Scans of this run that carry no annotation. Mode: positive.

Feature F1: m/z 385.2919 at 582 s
Ion m/z,Abund
87.042,5
123.077,4
153.074,5
169.081,3
171.005,4
185.010,6
189.132,4
205.131,6
209.116,6
218.917,4
226.114,5
301.138,4
308.073,7
308.161,2
316.088,3
317.209,6
339.256,5
343.156,7
344.184,6
346.075,6
351.257,2
365.224,3
368.235,2
368.876,3
371.209,5
382.941,3
383.034,3
383.131,2
383.190,4
383.272,12
383.324,16
383.450,4
385.292,100

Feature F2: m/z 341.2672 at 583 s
Ion m/z,Abund
111.089,17
136.116,9
148.982,23
165.091,15
174.105,24
179.098,16
183.092,11
202.961,19
205.079,22
205.128,19
207.100,12
211.136,15
213.123,12
223.107,14
230.065,14
254.135,19
258.052,12
260.148,22
268.200,24
281.121,8
298.164,15
301.138,21
301.217,16
303.939,18
322.321,15
339.139,18
339.172,14
339.292,11
339.342,14
341.266,100

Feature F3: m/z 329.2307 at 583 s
Ion m/z,Abund
78.054,12
123.080,9
185.118,9
210.118,6
211.174,9
212.122,9
233.184,10
245.155,7
251.200,8
264.883,9
265.077,7
267.162,9
287.173,7
289.096,8
293.214,9
294.228,11
303.939,14
309.247,8
311.222,7
312.148,6
327.024,1
327.204,6
327.244,6
329.229,100

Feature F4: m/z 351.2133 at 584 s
Ion m/z,Abund
82.044,7
89.062,6
133.084,9
144.097,4
151.095,6
153.097,7
186.115,8
195.118,4
200.125,5
217.088,5
223.084,4
224.062,4
226.135,7
227.092,4
229.216,4
249.075,4
257.979,6
267.146,4
279.188,4
283.155,6
284.954,6
291.145,4
292.177,3
310.192,3
321.312,5
332.179,5
333.154,4
333.189,4
333.306,4
334.304,4
335.272,9
336.286,15
344.930,4
349.194,26
349.245,5
351.215,100

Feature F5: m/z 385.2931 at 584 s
Ion m/z,Abund
90.973,4
95.090,5
97.066,5
109.068,5
123.080,6
149.133,4
150.996,4
159.117,4
183.103,3
191.193,6
213.001,4
215.092,4
217.076,4
228.169,4
230.146,5
232.135,4
254.104,4
266.166,4
267.149,4
303.156,4
310.161,5
319.259,4
324.144,4
325.162,5
338.342,4
343.215,5
345.177,6
349.193,5
364.040,4
364.943,4
365.228,5
383.167,6
383.198,6
383.289,6
383.310,5
385.294,100

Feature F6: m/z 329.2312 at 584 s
Ion m/z,Abund
90.979,9
125.057,12
139.057,13
151.072,8
159.120,12
163.112,6
184.894,10
188.081,11
189.115,11
191.064,6
205.085,9
211.168,10
225.108,8
227.167,10
232.114,10
254.903,5
259.133,9
259.203,9
265.884,8
267.166,8
268.115,8
268.265,9
285.142,8
285.169,10
289.185,14
292.215,6
293.174,11
293.211,12
295.192,5
313.207,12
325.696,5
326.374,5
327.176,10
327.218,16
327.250,16
329.231,100

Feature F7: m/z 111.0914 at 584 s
Ion m/z,Abund
100.006,10
111.091,100

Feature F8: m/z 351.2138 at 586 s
Ion m/z,Abund
107.069,7
133.093,7
144.102,8
151.098,16
152.097,5
177.116,5
182.119,4
195.125,6
196.131,4
205.079,5
205.128,5
226.954,11
229.221,6
235.073,5
243.031,5
266.039,6
277.115,6
285.034,4
286.035,6
290.996,6
293.173,5
305.094,4
319.245,5
321.312,4
332.258,5
333.179,5
333.226,7
333.303,11
334.298,7
335.182,5
335.272,4
335.291,7
336.291,8
346.811,6
349.201,30
351.215,100

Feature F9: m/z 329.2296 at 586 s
Ion m/z,Abund
97.079,15
99.040,12
123.084,13
123.119,15
134.030,16
137.096,14
141.089,15
143.106,11
155.105,18
157.145,18
158.957,12
169.133,15
187.234,14
189.102,17
190.161,12
191.124,10
207.114,13
211.159,13
229.185,15
235.134,15
246.102,11
260.090,15
263.890,10
272.160,14
287.127,16
288.134,18
289.153,11
295.185,12
302.198,15
311.200,18
311.209,13
315.162,15
327.024,13
327.220,12
327.249,10
329.227,100

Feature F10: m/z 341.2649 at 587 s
Ion m/z,Abund
116.067,12
125.057,10
135.003,5
188.110,5
205.076,7
216.912,2
227.119,10
231.097,9
232.096,9
239.138,15
249.162,2
269.099,3
272.140,2
272.954,9
281.137,10
282.145,9
285.246,15
301.142,9
311.162,11
323.150,10
337.665,6
339.010,7
339.150,13
339.186,10
339.223,8
339.235,8
341.267,100

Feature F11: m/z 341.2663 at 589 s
Ion m/z,Abund
133.094,11
141.094,14
147.074,8
185.112,2
199.110,13
205.079,10
206.902,12
216.927,15
217.082,8
237.147,12
246.115,12
249.058,13
251.159,13
263.199,11
265.005,12
268.170,9
271.046,15
271.167,12
280.151,6
299.078,7
299.126,12
299.154,14
309.194,10
321.165,10
325.207,9
339.036,11
339.149,13
339.187,12
339.332,10
341.264,100

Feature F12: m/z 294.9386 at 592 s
Ion m/z,Abund
90.975,48
95.061,23
101.057,23
107.053,21
124.083,24
125.093,15
140.066,16
158.964,78
158.997,14
159.112,19
167.079,17
172.096,24
175.148,20
209.151,13
211.078,19
215.106,16
224.145,19
225.116,14
226.950,100
227.077,14
227.953,23
237.108,14
241.196,20
249.141,21
250.177,12
251.130,25
253.078,17
254.097,17
255.106,17
259.222,23
277.211,21
278.228,19
279.094,17
279.124,19
293.158,23
293.184,29

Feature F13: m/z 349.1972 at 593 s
Ion m/z,Abund
151.095,9
167.110,6
179.130,9
186.109,10
195.130,8
201.119,11
222.120,6
227.131,6
230.146,11
262.197,6
273.964,9
279.154,11
281.044,7
281.137,7
283.154,8
291.155,5
291.186,9
301.214,4
304.077,6
305.007,8
308.140,5
308.274,6
312.222,8
320.158,9
324.040,7
331.183,8
333.154,10
333.199,6
333.310,43
340.781,10
347.142,10
347.188,23
347.258,11
347.304,7
347.430,3
349.197,100

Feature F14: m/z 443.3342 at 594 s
Ion m/z,Abund
155.105,8
158.086,10
160.104,5
161.117,8
170.989,7
173.130,7
180.153,6
185.135,5
189.066,6
191.069,7
194.077,10
201.076,6
202.095,9
206.114,9
233.066,8
254.093,5
300.159,9
305.208,6
308.841,7
308.890,6
316.169,8
317.220,5
335.167,6
369.377,7
376.896,4
377.324,6
385.153,4
391.256,5
398.219,8
399.252,6
425.374,7
441.085,5
441.188,8
441.324,5
441.345,8
443.334,100

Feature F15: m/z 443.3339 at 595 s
Ion m/z,Abund
152.109,6
158.977,4
159.971,9
160.973,7
164.106,4
172.090,7
173.109,4
177.190,5
187.152,6
199.065,5
202.103,6
213.082,6
226.958,9
242.938,9
243.120,6
251.117,7
259.244,5
261.117,6
299.157,5
303.138,5
305.830,4
307.156,6
308.160,5
324.158,6
359.173,8
377.223,5
383.247,5
399.242,7
400.249,5
424.337,6
426.330,5
438.375,5
441.185,5
441.222,6
441.331,8
443.334,100

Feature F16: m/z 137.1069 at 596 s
Ion m/z,Abund
97.077,17
109.074,24
120.049,13
120.085,19
137.107,100

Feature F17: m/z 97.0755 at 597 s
Ion m/z,Abund
97.075,100
97.383,3

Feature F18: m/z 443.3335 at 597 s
Ion m/z,Abund
99.066,7
107.089,8
138.090,9
151.115,6
154.094,11
161.064,9
163.096,6
172.093,8
174.940,11
175.008,10
187.078,6
189.107,7
200.119,6
202.129,7
210.126,6
226.952,7
238.143,7
242.927,8
288.194,7
305.163,5
306.899,8
309.117,6
325.168,9
329.257,7
359.230,8
399.246,7
399.319,8
424.153,7
425.302,8
436.246,7
438.387,5
441.200,9
441.233,8
441.266,8
441.362,6
443.334,100

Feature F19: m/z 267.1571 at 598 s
Ion m/z,Abund
97.099,6
101.058,7
121.100,5
124.083,5
136.121,7
148.086,5
159.009,5
164.124,7
166.096,3
167.098,6
169.081,5
172.097,5
181.093,6
186.114,21
187.111,6
194.079,2
195.128,3
201.079,5
206.137,7
207.094,6
207.131,4
208.105,4
208.127,10
213.117,2
224.073,6
225.119,7
227.053,8
229.161,4
238.911,4
244.928,7
245.003,3
249.150,4
250.195,5
265.135,5
265.174,4
267.157,100

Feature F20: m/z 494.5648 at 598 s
Ion m/z,Abund
111.078,25
138.099,24
149.055,20
149.096,19
152.114,22
189.123,21
195.072,26
196.090,24
218.041,23
218.905,20
250.932,21
251.126,23
254.092,24
254.900,28
263.035,22
264.113,22
270.101,20
272.784,22
277.804,20
292.167,20
307.149,21
311.124,25
321.825,22
337.106,28
340.201,29
408.320,21
420.843,20
421.802,25
429.694,22
430.998,25
455.234,27
474.257,25
478.392,20
486.036,28
492.545,21
494.560,100

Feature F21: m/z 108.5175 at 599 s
Ion m/z,Abund
77.996,15
79.994,13
86.007,10
86.988,10
87.006,17
89.061,14
89.950,11
90.945,11
93.013,14
96.009,10
96.952,5
97.005,4
97.920,8
98.013,100
98.046,8
98.091,5
99.024,7
105.943,13
106.033,3

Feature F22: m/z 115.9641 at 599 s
Ion m/z,Abund
74.938,41
78.951,11
92.000,17
92.017,14
92.948,18
93.957,11
94.000,17
95.949,10
97.993,16
98.959,15
115.965,100

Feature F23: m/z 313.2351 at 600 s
Ion m/z,Abund
91.053,14
125.088,14
156.889,12
186.903,15
192.904,12
193.089,18
196.915,15
199.097,13
199.150,12
200.855,14
202.897,15
203.054,12
216.953,14
220.908,12
225.048,13
230.886,13
230.904,14
231.152,13
238.223,13
246.074,15
248.898,26
250.897,13
266.916,19
266.944,12
268.917,13
271.030,13
279.194,16
282.913,16
284.092,13
289.705,17
289.929,18
291.698,15
309.076,13
311.180,12
311.258,19
313.234,100

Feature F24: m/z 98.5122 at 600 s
Ion m/z,Abund
77.004,8
77.999,31
79.020,13
82.997,11
86.009,16
86.027,9
87.004,100
88.005,21
88.024,38
90.007,9
94.011,10
95.094,8
96.010,83
97.010,32

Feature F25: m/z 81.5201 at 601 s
Ion m/z,Abund
79.018,100
79.034,13
80.018,19

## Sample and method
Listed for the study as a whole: Homo sapiens, environmental samples
Instrument: maXis
Preparation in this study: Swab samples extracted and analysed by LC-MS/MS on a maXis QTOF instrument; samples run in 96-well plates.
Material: house floor surface
Dataset: Amazon skin and environmental samples
Tags: Amazon, skin, environment
MassIVE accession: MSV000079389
